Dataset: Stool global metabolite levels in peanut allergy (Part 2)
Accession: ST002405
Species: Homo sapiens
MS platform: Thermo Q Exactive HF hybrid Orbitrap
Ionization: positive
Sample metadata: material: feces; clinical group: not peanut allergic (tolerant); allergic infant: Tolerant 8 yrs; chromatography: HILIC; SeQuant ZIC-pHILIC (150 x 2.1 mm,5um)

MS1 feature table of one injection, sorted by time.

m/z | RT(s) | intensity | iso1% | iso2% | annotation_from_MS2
130.114 | 539 | 1.7e6 | - | - |
118.109 | 540 | 2.4e6 | - | - |
168.066 | 540 | 2.3e6 | 5 | - |
118.065 | 540 | 1.5e6 | - | - |
130.087 | 541 | 3.6e8 | 7 | - |
84.081 | 541 | 1.1e7 | 3 | - |
118.110 | 541 | 2.4e6 | 12 | - |
168.069 | 541 | 1.7e6 | - | - |
118.063 | 543 | 2.2e6 | - | - |
118.110 | 545 | 4.0e6 | 7 | - |
130.113 | 545 | 2.0e6 | 7 | - |
130.059 | 545 | 1.3e6 | - | - |
118.064 | 546 | 4.3e6 | 6 | - |
130.060 | 546 | 1.7e6 | - | - |
168.070 | 546 | 9.8e5 | - | - |
118.087 | 548 | 7.7e8 | 7 | - | C5H12NO2+
72.082 | 548 | 5.3e7 | 3 | - |
124.100 | 548 | 8.6e6 | - | - |
146.082 | 548 | 1.7e6 | - | - | C6H12NO3+
119.084 | 548 | 1.6e6 | - | - |
118.063 | 549 | 3.5e6 | 7 | - |
218.101 | 549 | 9.3e5 | - | - |
246.109 | 551 | 6.2e6 | 5 | - | C9H16N3O5+
217.155 | 552 | 1.3e7 | 4 | - | C10H21N2O3+
118.110 | 552 | 3.4e6 | - | - |
212.096 | 552 | 2.0e6 | - | - |
218.103 | 552 | 1.7e6 | 4 | - |
133.061 | 553 | 3.0e6 | - | - |
116.093 | 555 | 2.1e6 | - | - |
116.048 | 555 | 2.0e6 | - | - |
134.081 | 556 | 1.1e7 | 3 | - |
118.110 | 556 | 2.0e6 | - | - |
184.061 | 556 | 1.0e6 | - | - |
118.064 | 556 | 9.6e5 | - | - |
116.094 | 557 | 3.7e6 | - | - |
116.049 | 560 | 2.3e6 | - | - |
115.774 | 560 | 9.9e5 | 19 | - |
116.071 | 564 | 1.1e9 | 7 | - |
122.085 | 566 | 3.2e7 | - | - |
70.066 | 566 | 2.0e7 | 4 | - |
231.134 | 566 | 1.5e7 | 5 | - | C10H19N2O4+
148.097 | 566 | 6.0e6 | 5 | - |
116.116 | 566 | 9.3e5 | - | - |
116.049 | 567 | 5.9e6 | - | - |
156.077 | 567 | 2.8e6 | - | - |
117.068 | 567 | 2.5e6 | - | - |
116.048 | 570 | 5.3e6 | - | - |
158.093 | 571 | 1.2e7 | 3 | - |
222.096 | 571 | 1.2e6 | - | - | C8H16NO6+
176.128 | 573 | 1.0e7 | 3 | - | C8H18NO3+
170.093 | 573 | 1.3e6 | - | - |
116.094 | 575 | 3.7e6 | 7 | - |
119.050 | 575 | 1.1e6 | - | - |
182.081 | 576 | 1.8e8 | 9 | - |
272.112 | 576 | 2.1e6 | 15 | - | C12H18NO6+
117.068 | 576 | 9.1e5 | - | - |
136.076 | 578 | 8.3e6 | 3 | - |
218.150 | 578 | 5.2e6 | 6 | - |
272.114 | 578 | 2.6e6 | 12 | - | C12H18NO6+
123.044 | 578 | 1.9e6 | - | - |
165.055 | 579 | 1.0e7 | - | - |
255.134 | 579 | 7.1e6 | 6 | - | C12H19N2O4+
217.155 | 579 | 1.8e6 | 5 | 17 | C10H21N2O3+
203.103 | 579 | 1.7e6 | 3 | - |
104.071 | 581 | 1.0e7 | 2 | - |
222.097 | 581 | 5.3e6 | 4 | - | C8H16NO6+
164.092 | 581 | 2.8e6 | 6 | - |
192.108 | 581 | 2.6e6 | - | - |
116.093 | 581 | 1.6e6 | - | - |
114.092 | 581 | 9.3e5 | - | - |
190.096 | 582 | 1.6e6 | - | - |
190.144 | 587 | 5.3e8 | 11 | - | C9H20NO3+
134.081 | 587 | 2.6e7 | 2 | - |
204.087 | 587 | 6.0e6 | 4 | - | C8H14NO5+
146.082 | 587 | 4.1e6 | - | - |
217.155 | 587 | 9.7e5 | 14 | - | C10H21N2O3+
189.124 | 588 | 9.5e6 | - | - |
173.092 | 588 | 3.7e6 | 4 | - |
88.076 | 588 | 1.0e6 | - | - |
245.114 | 588 | 8.9e5 | - | - |
233.149 | 590 | 2.0e6 | 8 | - | C10H21N2O4+
190.097 | 591 | 2.3e6 | 10 | - |
218.114 | 591 | 1.4e6 | - | - |
233.150 | 591 | 1.4e6 | 12 | - | C10H21N2O4+
160.097 | 593 | 2.9e6 | - | - |
192.087 | 593 | 2.2e6 | 7 | - |
190.192 | 593 | 1.4e6 | - | - |
135.102 | 593 | 9.8e5 | - | - |
162.113 | 596 | 6.9e6 | 6 | - | C7H16NO3+
146.149 | 596 | 1.4e6 | 8 | - |
160.133 | 597 | 8.4e7 | 6 | - | C8H18NO2+
176.092 | 597 | 2.0e7 | 3 | - | C7H13NO4 [M+H]+
148.043 | 597 | 1.3e7 | 3 | 2 |
305.135 | 597 | 2.6e6 | 10 | - |
203.053 | 597 | 8.9e5 | - | - |
146.118 | 599 | 3.1e8 | 8 | - |
231.145 | 599 | 1.7e7 | 2 | - | C9H19N4O3+
174.076 | 600 | 6.8e7 | 5 | - |
162.076 | 600 | 2.3e6 | 5 | - |
166.092 | 600 | 9.4e5 | - | - |
166.053 | 602 | 2.3e8 | 6 | 4 |
149.027 | 602 | 3.8e6 | - | - | C5H9O3S+
146.085 | 602 | 1.5e6 | 8 | - |
175.108 | 603 | 1.8e7 | 4 | - |
190.108 | 603 | 5.0e6 | 4 | - |
188.036 | 603 | 4.6e6 | - | - |
128.071 | 603 | 2.5e6 | - | - |
347.146 | 603 | 1.6e6 | 16 | - |
347.143 | 603 | 1.6e6 | 16 | - |
192.087 | 603 | 1.1e6 | - | - |
305.136 | 603 | 9.7e5 | - | - |
180.087 | 608 | 1.3e6 | - | - |
246.109 | 611 | 3.0e7 | 3 | - | C9H16N3O5+
256.082 | 611 | 1.6e6 | - | - |
203.053 | 611 | 9.1e5 | - | - |
104.071 | 612 | 5.7e7 | 3 | - |
146.101 | 612 | 1.8e6 | 5 | - |
204.087 | 615 | 1.6e7 | 2 | - |
206.103 | 615 | 1.6e6 | 4 | - |
145.097 | 617 | 5.1e7 | 5 | - |
203.139 | 617 | 3.1e7 | 5 | - |
100.076 | 617 | 1.3e6 | - | - |
218.103 | 617 | 1.1e6 | 8 | - | C9H16NO5+
275.160 | 618 | 3.7e6 | 6 | - | C12H23N2O5+
150.076 | 618 | 3.2e6 | - | - |
168.077 | 618 | 1.8e6 | - | - |
130.087 | 620 | 1.2e6 | - | - |
134.081 | 622 | 1.6e7 | 2 | - |
258.098 | 623 | 1.9e7 | 3 | - | C11H16NO6+
140.034 | 623 | 1.6e7 | 3 | - |
276.120 | 623 | 2.1e6 | - | - | C10H18N3O6+
289.140 | 626 | 3.8e7 | 8 | 1 |
189.124 | 626 | 1.4e7 | 3 | - |
135.102 | 626 | 1.4e6 | - | - |
114.092 | 626 | 9.6e5 | - | - |
212.095 | 627 | 1.2e7 | - | - | C7H18NO4S+
190.108 | 627 | 1.5e6 | 5 | - |
152.129 | 627 | 9.3e5 | - | - |
176.092 | 629 | 4.4e7 | 7 | - |
160.097 | 630 | 1.2e6 | - | - |
90.056 | 631 | 1.1e6 | - | - |
216.087 | 635 | 1.4e6 | 5 | - |
178.071 | 635 | 1.1e6 | - | - | C6H12NO5+
148.097 | 637 | 2.0e6 | 3 | - |
239.140 | 637 | 1.4e6 | 8 | - |
240.087 | 641 | 7.3e6 | 3 | - | C11H14NO5+
174.088 | 641 | 9.3e5 | - | - |
205.119 | 642 | 6.4e7 | 8 | - |
187.108 | 642 | 7.6e6 | 3 | - |
259.129 | 642 | 1.4e6 | 8 | - |
146.081 | 644 | 2.3e7 | 3 | - |
162.076 | 644 | 9.3e6 | 3 | - |
198.098 | 644 | 4.2e6 | - | - |
203.053 | 644 | 2.5e6 | - | - |
222.098 | 644 | 9.4e5 | - | - |
227.101 | 644 | 9.1e5 | - | - | C8H16N2NaO4+
284.124 | 645 | 5.5e6 | 3 | - | C12H18N3O5+
272.124 | 645 | 2.5e6 | 5 | - | C11H18N3O5+
329.134 | 647 | 2.2e7 | 6 | 1 | C14H21N2O7+
180.087 | 647 | 1.2e6 | - | - |
89.108 | 650 | 3.2e6 | 3 | - |
120.090 | 651 | 1.1e6 | - | - |
219.134 | 653 | 4.5e6 | 4 | - |
120.066 | 655 | 2.5e8 | 5 | - |
102.056 | 655 | 2.3e7 | 2 | - |
74.061 | 655 | 6.8e6 | 2 | - |
204.087 | 655 | 3.6e6 | 4 | - |
125.076 | 656 | 4.8e6 | - | - |
226.070 | 656 | 1.1e6 | 10 | - | C10H12NO5+
156.042 | 656 | 8.9e5 | 16 | - |
246.116 | 656 | 8.5e5 | 11 | - |
245.113 | 658 | 3.1e7 | 3 | - |
276.120 | 658 | 8.8e5 | - | - |
156.077 | 659 | 1.8e8 | 7 | - |
165.088 | 659 | 1.7e7 | - | - |
110.072 | 659 | 1.2e7 | 2 | - |
132.066 | 659 | 8.2e6 | 2 | - |
288.107 | 659 | 3.7e6 | 9 | - | C12H18NO7+
226.071 | 659 | 1.5e6 | 7 | - | C10H12NO5+
178.059 | 659 | 1.2e6 | - | - |
157.074 | 659 | 1.0e6 | - | - |
288.108 | 661 | 4.5e6 | 7 | - | C12H18NO7+
305.135 | 661 | 1.8e6 | 8 | - |
305.133 | 663 | 1.9e6 | 9 | - |
90.071 | 663 | 1.1e6 | - | - |
90.071 | 666 | 1.8e6 | 4 | - |
90.040 | 668 | 1.8e6 | - | - |
90.056 | 670 | 3.0e8 | 4 | - |
90.071 | 672 | 1.7e6 | 5 | - |
94.063 | 672 | 1.5e6 | - | - |
90.040 | 673 | 1.8e6 | - | - |
90.072 | 673 | 1.2e6 | - | - |
90.071 | 674 | 1.5e6 | - | - |
217.130 | 676 | 8.4e6 | 3 | - |
90.040 | 677 | 1.2e6 | - | - |
148.043 | 679 | 3.6e6 | 2 | 2 |
203.053 | 681 | 5.1e6 | 2 | - |
212.054 | 682 | 1.2e6 | 5 | - |
147.066 | 684 | 9.3e6 | 2 | 4 |
101.060 | 684 | 8.1e6 | 2 | - | C5H9O2+
129.055 | 684 | 7.4e6 | 2 | 1 |
190.071 | 685 | 1.2e7 | 2 | - |
164.092 | 685 | 6.7e6 | - | - |
111.045 | 685 | 5.1e6 | - | - |
169.047 | 685 | 3.7e6 | - | - |
302.136 | 685 | 1.1e6 | 10 | - | C12H20N3O6+
86.097 | 685 | 1.0e6 | - | - |
169.059 | 691 | 1.1e6 | 4 | - |
235.181 | 691 | 1.0e6 | - | - | C14H23N2O+
189.124 | 692 | 5.7e7 | 6 | - |
146.093 | 692 | 2.0e7 | 2 | 5 |
226.071 | 692 | 9.4e5 | 9 | - |
302.134 | 692 | 8.9e5 | - | - | C12H20N3O6+
256.094 | 692 | 8.8e5 | 10 | - | C10H14N3O5+
147.077 | 693 | 4.3e7 | 3 | - |
132.102 | 693 | 5.9e6 | 2 | - |
225.124 | 695 | 4.2e7 | 7 | - |
190.119 | 696 | 1.3e7 | 2 | - |
198.097 | 696 | 1.3e6 | - | - |
175.072 | 699 | 6.1e7 | 4 | - |
148.027 | 699 | 1.4e6 | 10 | - |
150.076 | 701 | 3.5e6 | - | - | C5H12NO4+
348.128 | 701 | 2.9e6 | 13 | 1 | C14H22NO9+
148.093 | 701 | 2.2e6 | 7 | - |
175.108 | 702 | 2.6e7 | 4 | - |
176.092 | 702 | 2.3e6 | 7 | - |
132.077 | 702 | 1.1e6 | - | - |
148.061 | 704 | 4.7e8 | 6 | 1 |
130.050 | 704 | 4.1e7 | 3 | - |
84.045 | 704 | 1.8e7 | 2 | - |
102.055 | 704 | 1.1e7 | 2 | - |
154.074 | 704 | 2.4e6 | - | - |
276.118 | 704 | 8.8e5 | - | - |
148.093 | 706 | 2.4e6 | 7 | - |
148.028 | 706 | 1.9e6 | - | - |
149.058 | 706 | 9.7e5 | - | - |
280.101 | 706 | 8.6e5 | 16 | - |
152.128 | 708 | 9.1e5 | - | - |
275.160 | 709 | 2.4e7 | 3 | 1 | C12H23N2O5+
134.082 | 709 | 2.3e6 | - | - |
276.162 | 709 | 1.0e6 | 13 | - |
188.056 | 712 | 1.2e6 | - | - |
104.071 | 715 | 1.0e8 | 3 | - |
87.045 | 715 | 1.2e7 | 1 | - |
86.061 | 715 | 1.0e7 | 2 | - |
212.056 | 715 | 1.1e6 | 9 | - |
118.087 | 716 | 2.5e8 | 6 | - |
101.060 | 716 | 2.6e7 | 2 | - |
100.076 | 717 | 1.9e7 | 2 | - |
162.076 | 717 | 1.6e6 | 5 | - |
118.110 | 717 | 1.5e6 | 6 | - |
118.064 | 717 | 1.2e6 | 7 | - |
118.063 | 720 | 1.3e6 | 7 | - |
134.045 | 722 | 2.9e7 | 1 | - |
120.066 | 722 | 1.2e7 | 2 | - |
230.185 | 723 | 1.0e6 | 16 | - |
266.122 | 724 | 9.8e5 | 8 | - | C10H20NO7+
148.097 | 724 | 9.6e5 | 6 | - |
266.124 | 724 | 9.0e5 | 9 | - | C10H20NO7+
76.040 | 726 | 3.2e7 | 2 | - |
187.181 | 726 | 5.5e6 | 4 | - | C10H23N2O+
255.134 | 727 | 1.3e7 | 3 | - | C12H19N2O4+
88.040 | 727 | 1.9e6 | - | - |
230.187 | 727 | 1.4e6 | 12 | - |
106.050 | 728 | 5.0e7 | 2 | - |
72.082 | 728 | 2.2e6 | 3 | - |
89.108 | 730 | 3.4e6 | 2 | - |
205.119 | 731 | 1.6e6 | 5 | - |
323.146 | 731 | 9.5e5 | 11 | - | C12H23N2O8+
323.144 | 731 | 9.4e5 | 12 | - | C12H23N2O8+
175.145 | 733 | 2.1e7 | - | - |
291.119 | 733 | 1.5e6 | 9 | - |
164.092 | 735 | 9.4e5 | - | - |
176.103 | 738 | 1.7e8 | 7 | - |
159.077 | 738 | 3.3e7 | 4 | - |
113.071 | 738 | 2.3e6 | 3 | - |
198.085 | 741 | 1.1e7 | 2 | - |
135.102 | 741 | 1.1e6 | - | - |
177.100 | 741 | 1.1e6 | - | - |
247.129 | 747 | 1.8e6 | 5 | - |
168.029 | 750 | 7.2e7 | 8 | - | 2,6-Pyridinedicarboxylic acid, C7H5NO4 [M+H]+
185.056 | 752 | 2.0e6 | 4 | - | C7H9N2O4+
360.151 | 752 | 1.6e6 | 6 | - |
190.011 | 753 | 1.8e6 | - | - |
218.150 | 757 | 1.5e6 | 4 | - |
206.114 | 758 | 9.1e5 | 5 | - | C7H16N3O4+
134.081 | 760 | 7.6e6 | 2 | - |
315.155 | 760 | 6.2e6 | 5 | 1 | C14H23N2O6+
116.071 | 760 | 3.1e6 | - | - |
173.165 | 770 | 5.2e7 | 10 | - |
253.119 | 771 | 2.0e6 | 5 | - | C12H17N2O4+
408.166 | 776 | 2.7e6 | 7 | 1 |
180.087 | 776 | 8.7e5 | 3 | - |
265.140 | 792 | 8.9e5 | 5 | - | C10H21N2O6+
114.092 | 794 | 1.5e6 | - | - |
235.181 | 797 | 1.7e6 | - | - | C14H23N2O+
161.129 | 800 | 3.5e7 | 7 | - |
212.095 | 805 | 9.2e6 | - | - |
144.102 | 805 | 5.8e6 | 3 | - |
247.140 | 812 | 1.6e7 | 3 | 1 |
159.112 | 814 | 1.1e6 | - | - |
159.114 | 823 | 2.0e6 | - | - |
159.185 | 826 | 2.3e6 | - | - |
189.160 | 826 | 1.6e6 | - | - | C9H21N2O2+
86.097 | 827 | 8.9e6 | 3 | - |
159.113 | 827 | 2.6e6 | 9 | - |
246.181 | 828 | 1.3e7 | 4 | - |
142.123 | 828 | 1.1e7 | 4 | - |
159.149 | 829 | 5.3e8 | 10 | - |
160.147 | 833 | 2.6e6 | - | - |
159.187 | 836 | 9.7e5 | - | - |
159.113 | 837 | 2.1e6 | 10 | - |
132.139 | 843 | 4.4e6 | 3 | - |
72.082 | 851 | 1.6e6 | - | - |
90.056 | 855 | 1.2e6 | - | - |
89.108 | 857 | 2.5e6 | - | - |
132.102 | 857 | 2.0e6 | - | - |
118.087 | 857 | 1.7e6 | - | - |
164.067 | 857 | 1.0e6 | - | - |
123.041 | 858 | 1.0e6 | - | - |
104.071 | 861 | 9.9e5 | - | - |
235.181 | 873 | 2.2e6 | - | - | C14H23N2O+
212.139 | 875 | 2.0e7 | 9 | - |
212.095 | 875 | 8.6e6 | 3 | - |
103.124 | 875 | 3.7e6 | - | - |
114.092 | 875 | 1.7e6 | - | - |
226.155 | 877 | 2.1e7 | 9 | - |
145.165 | 884 | 1.4e6 | - | - |
145.102 | 887 | 1.6e6 | - | - |
145.164 | 887 | 1.2e6 | - | - |
157.134 | 888 | 3.2e6 | 6 | - |
145.102 | 888 | 1.3e6 | - | - |
175.144 | 892 | 2.8e7 | 5 | - |
145.102 | 896 | 3.8e6 | 9 | - |
145.165 | 898 | 3.9e6 | 11 | - |
129.111 | 898 | 9.0e5 | - | - |
145.134 | 904 | 8.5e8 | 9 | - |
128.107 | 904 | 2.6e7 | 4 | - |
86.097 | 904 | 1.4e7 | 3 | - |
146.131 | 904 | 5.5e6 | 8 | 2 |
145.102 | 906 | 3.7e6 | 10 | - |
289.258 | 906 | 9.0e5 | 17 | - |
145.165 | 908 | 4.4e6 | - | - |
145.166 | 913 | 1.8e6 | - | - |
145.166 | 917 | 1.6e6 | - | - |
145.103 | 921 | 1.4e6 | - | - |
159.149 | 930 | 4.9e6 | - | - |
92.071 | 930 | 4.9e6 | 1 | - |
106.087 | 936 | 1.4e6 | - | - |
89.108 | 938 | 2.2e6 | - | - |
114.092 | 943 | 3.1e6 | - | - |
104.108 | 944 | 1.7e7 | 4 | - |
131.118 | 944 | 1.5e7 | 4 | - |
74.097 | 948 | 1.1e7 | 4 | - |
72.082 | 948 | 1.4e6 | - | - |
163.108 | 957 | 8.3e6 | 3 | - |
90.092 | 960 | 1.3e6 | 2 | - |
144.102 | 966 | 3.0e6 | 3 | - |
161.129 | 968 | 8.1e7 | 8 | - |
143.118 | 968 | 1.5e7 | 4 | - |
164.067 | 968 | 1.2e6 | - | - |
175.144 | 970 | 9.5e6 | 4 | - |
84.081 | 970 | 9.3e5 | 3 | - |
253.155 | 978 | 8.7e5 | 7 | - |
265.112 | 979 | 8.1e6 | 4 | 1 | C12H17N4OS+
203.151 | 985 | 1.7e7 | 6 | - |
122.082 | 990 | 3.3e6 | - | - |
128.954 | 992 | 1.3e6 | - | - |
205.155 | 1006 | 8.1e6 | 3 | - |
118.087 | 1006 | 1.1e6 | - | - |
94.066 | 1006 | 8.9e5 | 3 | - |
88.076 | 1013 | 1.4e6 | 3 | - |
151.626 | 1022 | 1.9e8 | 19 | - |
151.592 | 1025 | 9.6e5 | 15 | - |
102.092 | 1031 | 3.3e6 | 3 | - |
144.618 | 1032 | 2.7e6 | - | - |
189.160 | 1035 | 4.4e7 | 8 | - | Nepsilon,nepsilon,nepsilon-trimethyllysine, C9H20N2O2 [M+H]+
274.213 | 1035 | 2.1e6 | 6 | - | C13H28N3O3+
239.139 | 1042 | 3.0e6 | - | - | C12H19N2O3+
104.108 | 1044 | 1.3e6 | - | - |
133.097 | 1054 | 6.5e7 | 6 | - |
116.071 | 1054 | 2.1e7 | 4 | - |
185.140 | 1054 | 8.0e6 | 3 | - |
115.087 | 1054 | 5.6e6 | 2 | 3 |
177.087 | 1054 | 1.9e6 | 3 | - |
155.079 | 1056 | 2.5e6 | 2 | - |
145.134 | 1071 | 5.6e6 | 3 | - |
159.150 | 1071 | 2.5e6 | 3 | - |
235.181 | 1080 | 2.5e6 | - | - | C14H23N2O+
246.181 | 1083 | 4.6e6 | 3 | - |
161.129 | 1089 | 5.7e6 | 3 | - |
90.092 | 1093 | 2.8e6 | 2 | - |
319.161 | 1098 | 2.0e6 | 4 | - | C12H23N4O6+
159.150 | 1100 | 1.1e6 | 4 | - |
120.102 | 1103 | 2.4e6 | 2 | - |
303.155 | 1117 | 1.5e6 | 5 | - |
128.954 | 1121 | 1.5e6 | - | - |
112.087 | 1131 | 4.5e6 | 2 | - |
72.082 | 1134 | 4.4e6 | 3 | - |
87.100 | 1138 | 1.4e6 | 1 | - |
